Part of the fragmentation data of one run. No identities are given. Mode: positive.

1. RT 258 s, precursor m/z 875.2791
M/Z: 89.060, 117.089, 133.086, 155.097, 161.112, 166.084, 177.109, 190.121, 221.136, 243.146
intensity: 100, 15, 76, 23, 11, 12, 18, 12, 56, 14

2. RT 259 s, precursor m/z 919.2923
M/Z: 89.060, 102.067, 131.069, 133.084, 134.089, 177.108, 199.123, 221.135, 243.150, 265.164
intensity: 39, 15, 18, 93, 18, 100, 28, 21, 16, 28

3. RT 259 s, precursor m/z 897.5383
M/Z: 89.060, 117.091, 133.084, 134.089, 177.110, 221.135, 243.148, 265.163, 287.173, 407.134
intensity: 100, 27, 100, 25, 94, 29, 40, 50, 44, 22

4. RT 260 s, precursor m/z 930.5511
M/Z: 89.061, 133.084, 155.096, 177.109, 199.116, 221.133, 222.138, 243.151, 908.219, 928.786
intensity: 38, 100, 43, 65, 17, 61, 22, 21, 17, 23

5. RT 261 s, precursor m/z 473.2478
M/Z: 89.059, 133.082, 135.116, 146.092, 147.112, 149.130, 247.162, 357.272, 358.274, 375.282
intensity: 10, 8, 5, 5, 5, 5, 5, 100, 29, 6

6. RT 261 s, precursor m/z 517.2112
M/Z: 89.060, 124.080, 133.084, 142.935, 155.097, 177.108, 199.123, 221.132, 232.125, 517.208
intensity: 33, 24, 49, 100, 20, 28, 15, 23, 15, 50

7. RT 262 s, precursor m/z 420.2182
M/Z: 130.063, 166.082, 180.095, 235.119, 236.125, 280.113, 291.161, 295.136, 296.139, 303.162
intensity: 21, 22, 8, 5, 5, 5, 16, 100, 24, 7

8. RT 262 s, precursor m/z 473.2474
M/Z: 133.084, 147.112, 161.128, 175.141, 275.195, 276.198, 357.270, 358.273, 359.276, 375.280
intensity: 5, 4, 6, 4, 6, 5, 100, 32, 7, 12

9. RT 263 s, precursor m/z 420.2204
M/Z: 130.063, 166.082, 167.087, 180.098, 235.119, 280.116, 291.162, 295.137, 296.142, 303.165
intensity: 17, 21, 4, 8, 10, 7, 14, 100, 20, 7

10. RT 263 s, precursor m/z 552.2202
M/Z: 89.059, 124.078, 133.083, 177.107, 395.217, 413.228, 493.183, 511.193, 529.204, 530.209
intensity: 32, 20, 36, 22, 21, 44, 26, 37, 100, 33

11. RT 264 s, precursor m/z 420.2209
M/Z: 130.063, 166.082, 180.098, 235.118, 291.163, 292.169, 295.138, 296.141, 297.143, 303.164
intensity: 12, 17, 5, 4, 21, 4, 100, 16, 3, 8

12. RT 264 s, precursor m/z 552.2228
M/Z: 89.059, 133.083, 395.219, 413.227, 414.235, 431.238, 493.187, 511.195, 529.205, 530.210
intensity: 8, 9, 20, 51, 15, 22, 32, 38, 100, 32

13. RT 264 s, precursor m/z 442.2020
M/Z: 188.065, 189.068, 253.188, 313.141, 317.120, 318.140, 332.087, 385.306, 411.014, 442.202
intensity: 6, 4, 4, 6, 16, 3, 3, 5, 3, 100

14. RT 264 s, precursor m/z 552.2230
M/Z: 177.109, 395.220, 413.230, 431.242, 493.186, 511.197, 512.198, 529.206, 530.211, 531.204
intensity: 8, 12, 27, 10, 18, 31, 11, 100, 32, 8

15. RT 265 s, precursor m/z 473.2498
M/Z: 121.100, 135.114, 147.115, 149.128, 161.131, 175.143, 195.134, 357.271, 358.275, 375.281
intensity: 4, 4, 5, 5, 4, 5, 5, 100, 28, 14

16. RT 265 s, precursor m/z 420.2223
M/Z: 130.061, 166.082, 180.098, 221.102, 222.109, 291.165, 292.172, 295.140, 296.140, 303.163
intensity: 19, 32, 13, 8, 7, 12, 5, 100, 19, 13

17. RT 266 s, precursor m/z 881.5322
M/Z: 337.245, 338.249, 355.257, 356.257, 357.267, 373.266, 374.272, 391.275, 409.285, 410.292
intensity: 17, 10, 85, 29, 11, 100, 35, 20, 63, 20

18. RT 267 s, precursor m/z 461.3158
M/Z: 125.071, 126.089, 169.039, 174.095, 230.141, 238.269, 443.711, 458.815, 459.311, 461.315
intensity: 3, 3, 4, 3, 3, 4, 3, 5, 3, 100

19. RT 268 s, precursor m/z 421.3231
M/Z: 133.099, 145.098, 147.115, 173.128, 213.162, 295.134, 367.293, 385.302, 386.306, 403.315
intensity: 9, 7, 7, 9, 12, 14, 11, 100, 36, 38

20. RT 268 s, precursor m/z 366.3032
M/Z: 95.060, 104.068, 112.087, 248.072, 260.836, 306.058, 319.137, 348.295, 349.300, 366.305
intensity: 23, 4, 20, 4, 4, 4, 5, 42, 5, 100

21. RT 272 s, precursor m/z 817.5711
M/Z: 245.149, 337.246, 355.257, 356.260, 373.267, 374.270, 391.278, 799.563, 800.565, 817.570
intensity: 4, 4, 100, 26, 60, 15, 5, 7, 4, 21

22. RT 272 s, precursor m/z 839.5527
M/Z: 355.257, 356.260, 373.266, 431.269, 432.273, 433.276, 449.280, 465.245, 632.405, 839.553
intensity: 8, 5, 5, 100, 27, 5, 6, 4, 5, 22

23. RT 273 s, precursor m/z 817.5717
M/Z: 245.150, 337.246, 355.257, 356.260, 357.261, 373.267, 374.271, 391.277, 799.564, 817.572
intensity: 5, 4, 100, 27, 4, 63, 18, 6, 8, 22

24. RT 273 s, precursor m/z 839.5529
M/Z: 355.257, 356.258, 373.266, 431.270, 432.273, 433.275, 449.281, 632.409, 632.909, 839.553
intensity: 8, 5, 3, 100, 26, 3, 7, 3, 4, 23

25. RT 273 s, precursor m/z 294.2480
M/Z: 95.060, 96.064, 112.086, 113.092, 224.121, 233.124, 242.141, 276.240, 281.123, 294.248
intensity: 23, 3, 28, 2, 3, 3, 2, 3, 1, 100

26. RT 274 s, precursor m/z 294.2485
M/Z: 83.058, 95.060, 112.086, 113.087, 191.092, 233.129, 242.127, 276.242, 290.124, 294.248
intensity: 2, 20, 23, 1, 1, 3, 4, 1, 1, 100

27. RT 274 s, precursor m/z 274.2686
M/Z: 88.077, 106.087, 132.090, 159.114, 216.108, 227.102, 243.132, 256.259, 270.187, 274.268
intensity: 2, 4, 2, 2, 2, 2, 2, 10, 2, 100

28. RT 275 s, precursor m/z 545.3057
M/Z: 180.096, 255.144, 257.162, 297.154, 301.152, 303.164, 304.172, 421.217, 422.235, 545.299
intensity: 82, 20, 25, 38, 28, 100, 21, 18, 21, 23

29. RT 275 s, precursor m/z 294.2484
M/Z: 95.060, 96.063, 112.085, 113.089, 200.199, 233.129, 242.131, 255.157, 276.239, 294.248
intensity: 19, 1, 19, 2, 1, 1, 1, 2, 3, 100

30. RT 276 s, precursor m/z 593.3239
M/Z: 124.074, 180.097, 181.102, 301.148, 303.164, 304.166, 343.159, 344.165, 468.240, 591.307
intensity: 10, 100, 13, 33, 74, 13, 36, 20, 22, 19

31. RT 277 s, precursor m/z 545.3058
M/Z: 134.094, 164.066, 180.099, 181.097, 213.135, 255.146, 297.155, 303.163, 304.171, 420.219
intensity: 9, 17, 100, 10, 13, 40, 30, 78, 18, 21

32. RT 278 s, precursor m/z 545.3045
M/Z: 164.071, 180.097, 181.101, 255.143, 271.137, 297.155, 298.163, 303.163, 304.167, 315.108
intensity: 13, 100, 11, 19, 11, 23, 10, 88, 10, 10

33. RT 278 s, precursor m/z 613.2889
M/Z: 180.099, 202.078, 311.132, 313.148, 323.128, 325.148, 413.229, 511.195, 611.278, 613.293
intensity: 24, 53, 33, 62, 20, 48, 36, 40, 20, 100

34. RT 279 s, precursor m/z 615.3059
M/Z: 180.097, 202.079, 303.165, 311.130, 313.147, 314.147, 325.145, 490.224, 613.289, 615.306
intensity: 17, 55, 12, 17, 89, 15, 46, 16, 65, 100

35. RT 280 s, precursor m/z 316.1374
M/Z: 124.072, 149.056, 180.097, 181.102, 222.040, 240.047, 258.058, 301.145, 303.165, 304.169
intensity: 11, 5, 100, 15, 16, 16, 12, 8, 25, 8

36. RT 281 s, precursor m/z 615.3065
M/Z: 180.098, 202.080, 303.164, 311.130, 313.146, 314.150, 325.146, 490.225, 613.291, 615.306
intensity: 11, 46, 8, 15, 65, 11, 33, 10, 39, 100

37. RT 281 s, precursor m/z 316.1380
M/Z: 124.073, 178.048, 180.098, 181.096, 222.039, 240.050, 258.057, 301.151, 303.162, 304.172
intensity: 19, 9, 100, 12, 13, 32, 17, 10, 30, 9

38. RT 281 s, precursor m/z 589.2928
M/Z: 124.074, 164.067, 180.098, 181.101, 301.148, 303.164, 343.159, 344.166, 466.226, 468.242
intensity: 8, 9, 100, 8, 26, 71, 25, 12, 7, 19

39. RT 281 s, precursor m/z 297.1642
M/Z: 124.073, 125.079, 126.087, 131.070, 154.073, 166.083, 172.083, 180.099, 235.125, 295.253
intensity: 26, 16, 25, 31, 45, 100, 15, 51, 24, 12

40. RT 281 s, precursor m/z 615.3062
M/Z: 146.055, 202.079, 311.133, 313.145, 314.150, 325.146, 413.225, 490.225, 613.295, 615.305
intensity: 9, 29, 11, 62, 16, 31, 10, 10, 42, 100

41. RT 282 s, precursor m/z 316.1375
M/Z: 120.078, 124.072, 149.057, 166.080, 180.099, 181.098, 196.061, 222.039, 240.048, 303.163
intensity: 11, 23, 16, 11, 100, 14, 13, 17, 37, 20

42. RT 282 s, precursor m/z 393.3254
M/Z: 95.060, 96.065, 112.085, 124.073, 201.224, 268.136, 315.148, 374.310, 375.311, 393.325
intensity: 30, 6, 56, 8, 6, 6, 7, 100, 22, 53

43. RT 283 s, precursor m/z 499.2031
M/Z: 142.935, 302.172, 358.272, 381.317, 419.223, 420.219, 467.149, 471.226, 496.300, 497.285
intensity: 100, 11, 13, 11, 21, 12, 10, 10, 15, 11

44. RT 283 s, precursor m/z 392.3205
M/Z: 95.060, 110.861, 112.087, 123.115, 356.310, 374.312, 375.214, 375.312, 390.264, 392.321
intensity: 29, 3, 20, 3, 5, 52, 3, 11, 21, 100

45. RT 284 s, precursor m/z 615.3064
M/Z: 172.938, 202.079, 313.148, 413.234, 431.241, 493.178, 511.195, 512.201, 529.206, 615.309
intensity: 23, 32, 45, 53, 33, 35, 100, 31, 42, 79

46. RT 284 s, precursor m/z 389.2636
M/Z: 95.061, 112.085, 124.079, 195.133, 360.004, 371.258, 374.308, 386.288, 387.289, 389.262
intensity: 12, 13, 4, 3, 4, 7, 23, 3, 50, 100

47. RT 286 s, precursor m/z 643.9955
M/Z: 177.110, 268.957, 297.112, 299.088, 306.183, 313.153, 346.321, 357.281, 453.248, 644.004
intensity: 9, 10, 10, 12, 9, 12, 9, 15, 12, 100

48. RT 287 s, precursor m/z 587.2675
M/Z: 180.098, 301.152, 303.171, 343.161, 344.171, 463.200, 464.215, 466.229, 585.261, 585.294
intensity: 60, 30, 18, 100, 33, 24, 25, 24, 36, 23

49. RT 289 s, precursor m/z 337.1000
M/Z: 79.057, 160.005, 180.099, 236.831, 239.038, 283.049, 288.111, 313.112, 315.120, 337.100
intensity: 6, 7, 27, 6, 5, 5, 6, 6, 10, 100

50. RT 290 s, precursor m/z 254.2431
M/Z: 134.012, 145.078, 168.941, 173.088, 198.054, 216.926, 233.140, 235.128, 242.128, 254.241
intensity: 11, 14, 9, 10, 10, 14, 10, 15, 17, 100

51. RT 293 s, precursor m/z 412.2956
M/Z: 85.028, 149.013, 225.086, 271.107, 271.216, 375.294, 392.238, 397.337, 410.757, 412.295
intensity: 32, 20, 20, 31, 39, 21, 46, 22, 30, 100

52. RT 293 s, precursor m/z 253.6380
M/Z: 105.069, 119.089, 161.949, 169.101, 170.087, 198.223, 210.122, 220.178, 224.121, 233.124
intensity: 13, 7, 10, 7, 9, 9, 10, 7, 100, 35

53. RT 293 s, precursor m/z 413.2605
M/Z: 95.089, 219.059, 241.155, 268.020, 271.232, 272.239, 410.759, 411.208, 411.261, 413.259
intensity: 12, 10, 10, 11, 15, 10, 16, 11, 14, 100

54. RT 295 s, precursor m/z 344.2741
M/Z: 85.029, 138.140, 144.100, 183.170, 240.227, 285.203, 293.096, 295.081, 342.270, 344.275
intensity: 27, 1, 2, 3, 2, 6, 2, 1, 3, 100

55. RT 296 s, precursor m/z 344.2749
M/Z: 85.029, 119.029, 124.064, 144.102, 285.204, 286.200, 292.715, 325.253, 342.255, 344.274
intensity: 21, 1, 1, 3, 4, 2, 1, 3, 2, 100

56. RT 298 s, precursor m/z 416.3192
M/Z: 83.072, 115.089, 147.113, 167.060, 213.160, 360.180, 381.309, 397.337, 399.324, 416.320
intensity: 10, 10, 9, 10, 11, 14, 20, 11, 13, 100

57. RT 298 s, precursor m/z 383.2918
M/Z: 85.029, 109.102, 144.099, 253.163, 301.153, 302.691, 310.167, 313.170, 361.094, 381.231
intensity: 100, 49, 60, 67, 50, 53, 49, 47, 65, 60

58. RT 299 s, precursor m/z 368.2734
M/Z: 85.029, 132.009, 133.104, 136.009, 145.100, 262.157, 300.678, 309.205, 366.268, 368.274
intensity: 28, 8, 7, 9, 6, 6, 7, 10, 10, 100

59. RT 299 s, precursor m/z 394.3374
M/Z: 95.059, 96.064, 112.086, 113.086, 161.132, 376.327, 377.331, 392.193, 392.274, 394.338
intensity: 16, 1, 18, 2, 1, 36, 6, 1, 3, 100

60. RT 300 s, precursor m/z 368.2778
M/Z: 81.069, 85.029, 86.025, 132.009, 185.942, 247.925, 353.346, 354.134, 366.271, 368.274
intensity: 10, 17, 6, 6, 8, 7, 7, 8, 15, 100

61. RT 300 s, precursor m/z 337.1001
M/Z: 180.098, 240.051, 270.150, 293.123, 313.019, 316.141, 319.209, 335.231, 335.296, 337.101
intensity: 7, 12, 7, 13, 7, 11, 7, 7, 12, 100

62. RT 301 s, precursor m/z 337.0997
M/Z: 85.034, 149.059, 177.135, 185.024, 215.052, 237.118, 240.053, 270.015, 334.289, 337.099
intensity: 7, 10, 7, 10, 8, 8, 12, 10, 9, 100

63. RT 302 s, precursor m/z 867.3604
M/Z: 180.097, 199.120, 402.101, 437.186, 439.190, 453.160, 454.166, 455.119, 455.168, 472.165
intensity: 5, 4, 5, 16, 4, 100, 31, 6, 9, 6

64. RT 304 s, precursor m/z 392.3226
M/Z: 79.057, 85.030, 95.061, 112.086, 301.148, 358.011, 376.324, 377.334, 390.263, 392.324
intensity: 8, 18, 49, 62, 5, 6, 100, 6, 29, 96

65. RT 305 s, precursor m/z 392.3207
M/Z: 85.026, 95.060, 112.085, 331.184, 376.276, 376.328, 377.298, 377.330, 390.256, 392.323
intensity: 7, 40, 31, 6, 6, 64, 5, 7, 15, 100

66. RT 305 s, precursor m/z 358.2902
M/Z: 85.023, 121.101, 130.084, 139.114, 299.220, 311.190, 312.038, 340.217, 356.275, 358.291
intensity: 17, 9, 8, 8, 12, 9, 9, 11, 38, 100

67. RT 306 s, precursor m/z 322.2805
M/Z: 95.062, 112.087, 123.118, 184.983, 195.099, 226.134, 237.847, 319.845, 320.250, 322.284
intensity: 53, 43, 11, 12, 9, 9, 11, 10, 12, 100

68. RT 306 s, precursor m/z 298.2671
M/Z: 91.056, 97.063, 139.116, 163.143, 250.247, 279.223, 280.259, 281.257, 282.278, 298.267
intensity: 9, 13, 8, 11, 16, 18, 100, 26, 8, 10

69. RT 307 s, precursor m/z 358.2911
M/Z: 85.030, 133.972, 285.165, 297.201, 299.124, 299.224, 301.236, 302.994, 356.286, 358.290
intensity: 61, 8, 8, 9, 8, 10, 8, 8, 8, 100

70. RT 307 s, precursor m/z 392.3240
M/Z: 85.027, 95.061, 112.086, 303.186, 308.986, 319.686, 372.876, 376.325, 377.330, 392.321
intensity: 4, 46, 100, 5, 5, 4, 4, 59, 6, 96

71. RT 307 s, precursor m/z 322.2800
M/Z: 95.061, 112.064, 112.086, 140.980, 180.101, 221.135, 316.108, 320.213, 320.303, 322.281
intensity: 12, 1, 19, 2, 2, 2, 2, 2, 2, 100

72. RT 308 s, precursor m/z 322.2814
M/Z: 95.060, 112.087, 113.091, 149.142, 254.953, 303.940, 304.016, 312.201, 320.246, 322.281
intensity: 17, 23, 2, 2, 1, 1, 1, 1, 2, 100

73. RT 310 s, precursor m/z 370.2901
M/Z: 85.029, 95.085, 144.102, 306.988, 312.232, 348.711, 349.002, 357.273, 368.276, 370.291
intensity: 62, 8, 12, 8, 8, 13, 10, 10, 24, 100

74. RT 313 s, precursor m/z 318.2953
M/Z: 145.048, 234.916, 253.265, 282.276, 283.272, 286.869, 300.286, 301.290, 308.683, 318.296
intensity: 4, 3, 4, 10, 3, 3, 19, 4, 4, 100

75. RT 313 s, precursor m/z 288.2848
M/Z: 95.087, 180.925, 240.259, 244.016, 247.165, 269.261, 270.271, 271.283, 272.300, 288.285
intensity: 8, 8, 10, 9, 9, 8, 74, 25, 8, 100

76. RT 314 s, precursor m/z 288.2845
M/Z: 97.098, 100.994, 126.045, 144.083, 240.264, 252.260, 269.262, 270.276, 271.274, 288.285
intensity: 16, 11, 12, 10, 30, 12, 11, 61, 10, 100

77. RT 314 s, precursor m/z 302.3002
M/Z: 84.964, 98.095, 106.085, 180.098, 215.966, 268.213, 279.107, 284.292, 300.281, 302.300
intensity: 10, 8, 10, 9, 8, 10, 10, 11, 14, 100

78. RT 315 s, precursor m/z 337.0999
M/Z: 180.098, 195.118, 210.108, 239.993, 254.127, 281.135, 281.185, 324.147, 331.215, 337.100
intensity: 10, 6, 7, 7, 6, 8, 11, 6, 6, 100

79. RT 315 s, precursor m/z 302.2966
M/Z: 106.086, 158.990, 180.101, 187.084, 211.067, 242.947, 258.270, 273.052, 285.123, 302.300
intensity: 11, 8, 13, 9, 9, 8, 9, 9, 8, 100

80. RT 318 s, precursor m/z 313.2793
M/Z: 114.091, 115.094, 124.066, 131.116, 142.120, 149.062, 181.012, 254.246, 271.269, 313.281
intensity: 22, 4, 4, 88, 4, 8, 5, 5, 5, 100

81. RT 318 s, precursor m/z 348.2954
M/Z: 95.061, 99.988, 112.086, 173.011, 219.060, 254.172, 257.163, 267.160, 320.094, 348.297
intensity: 26, 10, 64, 10, 11, 9, 10, 12, 12, 100

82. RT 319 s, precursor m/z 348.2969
M/Z: 95.061, 100.130, 112.086, 123.122, 137.012, 219.004, 258.164, 286.133, 334.875, 348.297
intensity: 15, 6, 26, 5, 5, 5, 4, 5, 7, 100

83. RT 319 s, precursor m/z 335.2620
M/Z: 89.062, 95.059, 109.062, 151.087, 215.126, 220.991, 228.106, 240.048, 297.052, 335.264
intensity: 7, 12, 13, 8, 11, 8, 14, 9, 14, 100

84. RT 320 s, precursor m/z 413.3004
M/Z: 123.114, 147.113, 159.110, 161.130, 199.154, 213.159, 395.291, 396.296, 397.302, 413.306
intensity: 13, 12, 11, 14, 11, 17, 100, 20, 29, 24

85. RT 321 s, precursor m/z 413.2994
M/Z: 133.063, 159.113, 213.159, 227.177, 247.164, 393.342, 395.290, 396.292, 397.310, 413.300
intensity: 17, 14, 18, 14, 11, 18, 100, 39, 33, 79

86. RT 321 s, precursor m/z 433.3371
M/Z: 84.079, 145.103, 378.301, 395.293, 396.300, 397.305, 398.322, 414.309, 416.370, 433.336
intensity: 11, 12, 11, 33, 14, 18, 9, 35, 10, 100

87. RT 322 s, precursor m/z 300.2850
M/Z: 79.058, 221.103, 252.263, 264.266, 265.262, 281.243, 282.275, 283.274, 284.286, 300.288
intensity: 3, 3, 6, 9, 4, 3, 100, 17, 4, 4

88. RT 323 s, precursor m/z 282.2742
M/Z: 82.061, 121.107, 133.064, 165.166, 170.182, 193.082, 252.261, 254.274, 264.273, 282.274
intensity: 3, 4, 6, 4, 3, 4, 15, 4, 5, 100

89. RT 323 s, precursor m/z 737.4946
M/Z: 166.086, 184.066, 282.284, 437.193, 469.059, 531.216, 610.218, 619.483, 635.806, 737.493
intensity: 7, 7, 7, 8, 6, 7, 6, 7, 12, 100

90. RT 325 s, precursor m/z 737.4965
M/Z: 117.091, 216.903, 261.051, 263.061, 437.185, 443.830, 485.256, 539.654, 694.063, 737.499
intensity: 2, 2, 2, 3, 3, 2, 4, 3, 3, 100

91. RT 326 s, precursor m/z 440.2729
M/Z: 109.105, 140.063, 272.034, 273.790, 299.252, 300.264, 379.226, 422.264, 438.315, 440.272
intensity: 7, 14, 6, 6, 100, 16, 8, 14, 23, 41

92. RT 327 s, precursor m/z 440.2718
M/Z: 140.067, 141.071, 216.060, 268.257, 299.206, 299.254, 300.253, 422.269, 438.327, 440.271
intensity: 15, 5, 6, 12, 7, 100, 17, 14, 12, 41

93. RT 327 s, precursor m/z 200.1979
M/Z: 76.928, 88.078, 101.062, 102.091, 117.110, 155.973, 158.959, 160.051, 190.216, 200.196
intensity: 10, 9, 9, 10, 12, 7, 10, 8, 11, 100

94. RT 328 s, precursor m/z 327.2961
M/Z: 86.094, 97.023, 98.988, 109.097, 128.105, 145.131, 191.040, 285.276, 325.316, 327.295
intensity: 20, 9, 9, 8, 18, 72, 10, 14, 8, 100

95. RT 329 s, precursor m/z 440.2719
M/Z: 216.059, 243.219, 268.262, 299.254, 300.257, 379.217, 422.264, 424.250, 438.294, 440.275
intensity: 5, 5, 10, 100, 24, 16, 18, 4, 5, 46

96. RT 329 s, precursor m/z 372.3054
M/Z: 85.031, 133.011, 276.262, 288.682, 320.005, 324.202, 336.285, 354.290, 370.282, 372.302
intensity: 61, 13, 17, 14, 15, 14, 15, 28, 36, 100

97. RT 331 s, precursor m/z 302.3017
M/Z: 97.100, 121.099, 252.264, 253.267, 264.264, 282.275, 283.279, 284.287, 300.278, 302.299
intensity: 3, 2, 10, 4, 7, 100, 41, 12, 2, 12

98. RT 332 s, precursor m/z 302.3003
M/Z: 95.086, 252.265, 253.266, 264.265, 282.275, 283.279, 284.290, 285.294, 300.285, 302.301
intensity: 3, 8, 4, 7, 100, 39, 22, 3, 3, 22

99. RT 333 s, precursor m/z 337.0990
M/Z: 95.063, 112.087, 148.829, 195.100, 233.918, 254.105, 315.054, 329.055, 332.226, 337.102
intensity: 7, 5, 11, 5, 5, 5, 7, 5, 12, 100

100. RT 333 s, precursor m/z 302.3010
M/Z: 211.202, 252.265, 253.266, 254.280, 264.264, 282.275, 283.277, 284.290, 285.292, 302.301
intensity: 3, 8, 4, 3, 4, 100, 37, 29, 6, 34

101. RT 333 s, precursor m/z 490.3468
M/Z: 85.031, 121.101, 209.142, 297.163, 372.112, 380.162, 419.172, 462.497, 479.040, 490.347
intensity: 30, 14, 11, 13, 12, 16, 16, 11, 15, 100

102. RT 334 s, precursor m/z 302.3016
M/Z: 95.085, 252.265, 254.281, 264.262, 282.274, 283.278, 284.290, 285.298, 300.288, 302.301
intensity: 4, 13, 5, 5, 100, 46, 30, 5, 4, 41

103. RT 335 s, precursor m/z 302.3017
M/Z: 83.087, 252.266, 254.280, 264.262, 282.275, 283.279, 284.290, 285.292, 300.286, 302.301
intensity: 4, 9, 5, 4, 100, 39, 27, 5, 3, 37

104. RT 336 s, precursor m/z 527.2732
M/Z: 104.897, 142.937, 160.946, 339.285, 341.296, 342.303, 356.963, 505.140, 525.217, 527.269
intensity: 5, 100, 6, 7, 26, 11, 5, 7, 6, 8

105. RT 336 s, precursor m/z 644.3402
M/Z: 136.919, 154.929, 172.938, 190.951, 213.963, 539.266, 540.270, 557.276, 558.275, 598.307
intensity: 36, 30, 41, 41, 40, 78, 51, 100, 42, 44

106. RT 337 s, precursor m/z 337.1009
M/Z: 111.043, 112.085, 113.092, 162.113, 240.058, 296.935, 331.020, 331.245, 335.193, 337.098
intensity: 8, 13, 7, 7, 7, 11, 10, 10, 8, 100

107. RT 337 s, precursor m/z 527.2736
M/Z: 142.025, 142.936, 165.083, 341.301, 342.299, 354.305, 355.315, 367.336, 392.903, 421.267
intensity: 13, 100, 4, 23, 7, 7, 4, 4, 5, 9

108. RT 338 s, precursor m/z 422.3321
M/Z: 95.060, 112.086, 117.992, 123.077, 164.062, 326.945, 337.246, 393.000, 404.363, 420.203
intensity: 45, 100, 38, 40, 41, 40, 44, 50, 62, 44

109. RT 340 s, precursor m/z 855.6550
M/Z: 293.175, 311.184, 312.189, 329.195, 330.199, 347.206, 348.209, 583.420, 584.424, 585.424
intensity: 7, 29, 5, 37, 6, 28, 5, 100, 42, 9

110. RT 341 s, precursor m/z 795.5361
M/Z: 142.934, 184.069, 213.164, 367.337, 427.160, 524.281, 527.267, 673.837, 677.037, 795.539
intensity: 9, 4, 3, 5, 9, 3, 7, 3, 3, 100

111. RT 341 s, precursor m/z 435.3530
M/Z: 187.121, 212.989, 250.891, 264.268, 273.048, 282.274, 311.667, 362.235, 418.267, 435.350
intensity: 8, 6, 7, 13, 6, 6, 6, 15, 8, 100

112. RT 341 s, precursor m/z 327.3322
M/Z: 87.100, 147.118, 174.102, 212.148, 308.296, 308.801, 310.275, 310.308, 311.311, 327.335
intensity: 5, 9, 6, 7, 10, 6, 6, 11, 7, 100

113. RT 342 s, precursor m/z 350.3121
M/Z: 95.061, 112.083, 191.040, 191.076, 210.960, 253.068, 261.256, 311.186, 317.216, 350.312
intensity: 27, 16, 4, 6, 4, 5, 5, 5, 4, 100

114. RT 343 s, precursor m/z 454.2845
M/Z: 84.079, 122.076, 139.111, 140.068, 225.097, 229.008, 261.183, 283.287, 313.270, 314.277
intensity: 8, 8, 11, 8, 9, 8, 9, 8, 100, 16

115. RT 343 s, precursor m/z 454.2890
M/Z: 114.090, 123.115, 131.066, 166.085, 202.990, 282.285, 313.272, 314.278, 393.238, 435.333
intensity: 8, 10, 7, 12, 10, 7, 100, 31, 8, 7

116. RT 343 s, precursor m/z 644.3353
M/Z: 154.930, 172.940, 190.951, 213.968, 539.267, 540.269, 557.277, 558.279, 598.304, 616.315
intensity: 28, 23, 42, 34, 100, 29, 69, 40, 41, 23

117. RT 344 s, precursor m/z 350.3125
M/Z: 95.061, 112.088, 113.086, 159.114, 244.828, 279.070, 332.305, 335.114, 341.291, 350.312
intensity: 9, 16, 5, 4, 3, 3, 3, 2, 3, 100

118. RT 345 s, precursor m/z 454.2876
M/Z: 81.071, 95.088, 175.034, 200.042, 282.278, 313.270, 314.276, 329.130, 399.301, 454.291
intensity: 6, 6, 6, 7, 6, 100, 30, 6, 9, 22

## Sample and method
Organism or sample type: Homo sapiens
MS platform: impact
Material: feces
Extract: ethanol-water (9:1)
Method: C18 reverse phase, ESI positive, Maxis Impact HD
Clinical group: healthy
Time: day 0
Project: Malawi Legume Study
